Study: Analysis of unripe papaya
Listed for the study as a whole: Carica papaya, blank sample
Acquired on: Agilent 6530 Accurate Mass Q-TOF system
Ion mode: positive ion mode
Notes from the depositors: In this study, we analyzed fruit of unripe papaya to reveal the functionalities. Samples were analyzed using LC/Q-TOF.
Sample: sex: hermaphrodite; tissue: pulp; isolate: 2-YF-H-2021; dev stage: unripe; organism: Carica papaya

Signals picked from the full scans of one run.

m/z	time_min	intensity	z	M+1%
370.170	2.99	1.7e3	-	-
161.065	2.99	1.6e3	-	-
259.090	2.99	1.5e3	-	-
214.140	2.99	1.4e3	-	-
147.035	2.99	4.0e3	-	-
322.106	2.99	3.7e3	-	-
321.083	2.99	2.4e3	-	-
247.129	2.99	1.9e3	-	-
380.112	2.99	1.7e3	-	-
304.066	3.00	1.6e3	-	-
434.233	3.00	1.5e3	-	-
420.189	3.00	1.4e3	-	-
268.102	3.01	3.7e3	-	-
289.056	3.01	2.9e3	-	-
264.140	3.01	3.0e3	-	-
128.952	3.01	1.5e3	-	-
291.113	3.01	1.4e3	-	-
266.126	3.02	2.8e3	-	-
157.015	3.03	2.2e3	-	-
261.009	3.03	1.7e3	-	-
122.965	3.03	1.7e3	-	-
182.980	3.03	1.3e3	-	-
307.091	3.04	1.5e3	-	-
307.081	3.04	1.9e3	-	-
287.978	3.05	1.6e3	-	-
113.963	3.05	1.4e3	-	-
249.043	3.06	2.3e3	-	-
224.078	3.06	1.6e3	-	-
156.138	3.06	2.6e3	-	-
210.147	3.08	1.9e3	-	-
198.096	3.08	2.6e3	-	-
133.060	3.08	1.3e3	-	-
149.952	3.09	2.5e3	-	-
265.022	3.09	1.5e3	-	-
151.948	3.10	1.5e3	-	-
112.007	3.12	1.8e3	-	-
182.982	3.12	1.4e3	-	-
163.060	3.13	1.4e3	-	-
203.000	3.14	1.8e3	-	-
180.086	3.15	3.3e3	-	-
